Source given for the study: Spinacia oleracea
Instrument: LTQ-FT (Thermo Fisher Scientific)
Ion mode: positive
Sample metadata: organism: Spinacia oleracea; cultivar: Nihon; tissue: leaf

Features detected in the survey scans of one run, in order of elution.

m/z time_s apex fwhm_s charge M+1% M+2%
619.438 3034 1.0e4 12 1 59 -
502.571 3034 8.6e3 14 - - -
425.255 3034 8.6e3 25 - - -
460.691 3034 8.3e3 19 - - -
716.524 3034 8.2e3 117 - - -
607.267 3035 7.6e3 262 - - -
1105.645 3037 8.8e3 41 - - -
460.695 3039 9.3e3 6 - - -
394.883 3039 9.0e3 8 - - -
502.575 3039 8.8e3 18 - - -
425.260 3039 8.6e3 29 - - -
921.380 3041 7.8e3 35 - - -
552.808 3047 1.2e4 8 - - -
502.557 3047 8.6e3 18 - - -
460.676 3047 7.4e3 22 - - -
425.242 3047 7.3e3 12 - - -
1100.716 3047 7.1e3 75 - - -
541.282 3049 1.1e4 18 - - -
311.995 3051 8.1e3 22 - - -
236.184 3053 1.9e4 12 - - -
691.001 3053 8.7e3 14 - - -
691.020 3055 1.1e4 14 - - -
1134.749 3055 8.5e3 70 - - -
552.818 3055 8.1e3 14 - - -
394.871 3055 7.5e3 10 - - -
350.117 3059 1.3e4 18 1 32 -
691.040 3063 1.3e4 14 - - -
614.260 3063 1.2e4 20 - - -
552.837 3063 1.0e4 29 - - -
394.886 3063 7.9e3 16 - - -
425.260 3063 7.8e3 14 - - -
502.578 3063 7.8e3 14 - - -
619.437 3065 2.3e4 12 1 44 15
617.422 3065 9.7e3 12 1 23 -
601.427 3065 9.1e3 12 1 47 -
618.430 3065 8.3e3 14 - - -
541.282 3067 1.0e4 35 - - -
599.411 3067 8.1e3 12 1 27 -
789.746 3069 9.3e3 12 - - -
1382.021 3073 7.5e3 31 - - -
308.001 3075 2.5e4 27 - - -
921.355 3075 7.1e3 12 - - -
350.117 3077 1.4e4 12 - - -
614.242 3079 1.3e4 12 - - -
552.820 3079 1.1e4 12 - - -
789.736 3079 1.1e4 18 - - -
502.564 3079 7.7e3 12 - - -
1084.693 3085 1.1e4 343 - - -
789.762 3085 1.1e4 23 - - -
1382.046 3085 8.6e3 15 - - -
921.385 3085 7.2e3 15 - - -
789.785 3086 8.4e3 13 - - -
425.277 3086 8.1e3 13 - - -
617.422 3090 8.9e3 17 1 34 -
601.426 3090 8.0e3 17 1 37 -
425.266 3090 7.7e3 21 - - -
614.267 3092 1.3e4 15 - - -
619.438 3092 7.3e3 21 1 55 -
855.747 3094 1.5e4 211 - - -
311.995 3096 1.0e4 73 - - -
1490.040 3096 8.7e3 221 - - -
552.846 3100 1.1e4 15 - - -
1382.067 3102 8.5e3 35 - - -
236.184 3104 2.2e4 42 - - -
614.291 3104 9.1e3 15 - - -
691.078 3104 8.8e3 10 - - -
552.863 3104 8.0e3 13 - - -
614.276 3105 1.4e4 29 - - -
552.853 3105 1.0e4 9 - - -
541.283 3105 9.9e3 40 - - -
789.783 3105 8.9e3 11 - - -
502.597 3105 7.6e3 21 - - -
614.255 3109 1.2e4 12 - - -
856.750 3109 9.6e3 112 - - -
691.040 3115 1.3e4 19 - - -
614.262 3115 1.2e4 25 - - -
881.762 3117 8.1e3 104 - - -
1105.659 3121 1.2e4 17 - - -
350.117 3123 1.4e4 69 - - -
425.266 3123 8.3e3 25 - - -
502.589 3123 8.2e3 19 - - -
614.269 3125 1.3e4 13 - - -
1238.791 3125 1.2e4 109 - - -
552.839 3125 1.1e4 17 - - -
789.761 3125 1.1e4 43 - - -
1200.768 3125 8.7e3 217 - - -
921.379 3125 7.7e3 19 - - -
1464.025 3129 1.9e4 275 - - -
308.001 3131 2.6e4 33 - - -
541.282 3131 8.5e3 17 - - -
460.705 3131 7.9e3 45 - - -
1124.626 3132 1.4e4 302 - - -
614.289 3132 1.2e4 14 - - -
691.073 3132 1.2e4 12 - - -
552.863 3134 1.0e4 12 - - -
460.719 3134 7.5e3 20 - - -
425.280 3134 7.2e3 14 - - -
502.604 3134 7.0e3 10 - - -
614.295 3136 9.4e3 16 - - -
394.891 3138 9.0e3 39 - - -
614.487 3138 8.2e3 32 - - -
236.184 3140 2.3e4 69 - - -
614.282 3140 1.3e4 8 - - -
394.897 3140 9.8e3 8 - - -
907.760 3140 9.7e3 30 1 68 -
425.274 3140 9.1e3 12 - - -
460.711 3140 8.0e3 26 - - -
1221.762 3142 7.9e3 38 - - -
490.426 3144 1.4e4 31 1 44 -
309.998 3148 2.5e4 12 - - -
613.484 3148 1.7e4 32 - - -
898.790 3148 1.4e4 265 - - -
311.995 3148 8.4e3 68 - - -
614.242 3150 9.8e3 8 - - -
1222.766 3150 8.3e3 34 - - -
552.824 3150 7.7e3 14 - - -
789.732 3150 7.4e3 10 - - -
1123.623 3152 2.1e4 300 - - -
541.283 3152 7.4e3 24 - - -
552.836 3154 8.8e3 24 - - -
552.857 3156 8.3e3 24 - - -
1382.085 3156 7.2e3 20 - - -
789.762 3158 9.1e3 22 - - -
1251.297 3158 7.3e3 157 - - -
554.177 3160 1.5e4 10 1 30 31
614.300 3164 1.1e4 8 - - -
614.277 3166 1.2e4 38 - - -
789.781 3166 9.0e3 24 - - -
309.998 3168 2.5e4 97 1 16 -
308.001 3168 2.4e4 39 - - -
1232.776 3168 7.7e3 180 - - -
1382.053 3170 7.0e3 14 - - -
561.838 3172 1.5e4 277 - - -
899.793 3172 9.0e3 161 - - -
921.380 3172 7.4e3 20 - - -
614.254 3174 1.2e4 10 - - -
691.037 3174 1.2e4 16 - - -
1466.031 3174 1.1e4 123 - - -
552.830 3174 9.7e3 14 - - -
789.747 3174 9.5e3 12 - - -
1105.637 3174 7.1e3 18 - - -
614.237 3176 7.3e3 16 - - -
1465.028 3180 1.9e4 258 - - -
1238.290 3180 1.4e4 197 - - -
562.339 3180 8.8e3 244 - - -
1204.858 3180 8.2e3 111 - - -
856.750 3180 7.5e3 97 - - -
872.579 3184 2.8e4 187 1 31 -
425.269 3184 7.5e3 51 - - -
502.589 3184 7.4e3 16 - - -
394.896 3186 7.1e3 19 - - -
614.283 3188 1.2e4 8 - - -
552.854 3188 9.5e3 17 - - -
789.781 3190 1.0e4 30 - - -
394.906 3190 7.9e3 8 - - -
552.865 3192 9.9e3 11 - - -
502.606 3192 8.3e3 13 - - -
460.723 3192 7.6e3 11 - - -
691.058 3196 1.0e4 7 - - -
599.396 3197 1.4e4 17 1 44 -
1225.700 3197 8.7e3 15 1 79 44
199.807 3197 7.6e3 7 3 35 -
691.034 3199 1.1e4 17 - - -
789.750 3199 9.2e3 17 - - -
614.253 3199 8.6e3 11 - - -
615.406 3203 2.5e4 20 1 37 14
541.283 3203 1.0e4 15 - - -
394.897 3203 7.4e3 5 - - -
236.184 3207 2.0e4 21 - - -
308.001 3208 2.4e4 21 - - -
614.277 3208 1.2e4 35 - - -
691.018 3210 7.8e3 10 - - -
789.765 3212 8.9e3 17 - - -
921.386 3212 7.6e3 22 - - -
552.834 3212 7.1e3 25 - - -
614.268 3214 1.3e4 41 - - -
691.057 3214 1.2e4 35 - - -
601.427 3216 2.6e4 17 1 46 12
1237.788 3218 1.0e4 127 - - -
583.416 3222 1.8e4 25 1 58 9
565.405 3222 8.4e3 19 1 51 -
308.001 3224 2.1e4 13 1 19 -
691.045 3228 1.2e4 38 - - -
924.274 3232 8.9e3 31 1 81 87
460.705 3236 8.2e3 49 - - -
368.564 3236 7.1e3 28 - - -
502.602 3238 7.4e3 16 - - -
350.117 3240 9.9e3 27 - - -
425.277 3240 7.4e3 18 - - -
469.355 3240 7.2e3 101 - - -
308.001 3241 2.4e4 34 1 12 -
565.405 3241 9.2e3 10 - - -
394.900 3241 8.0e3 16 - - -
502.592 3241 7.3e3 12 - - -
236.184 3243 2.2e4 62 1 10 -
541.283 3248 8.5e3 49 - - -
691.049 3250 9.2e3 16 - - -
1491.043 3250 8.8e3 204 - - -
872.773 3252 2.5e4 224 - - -
899.793 3252 9.8e3 48 - - -
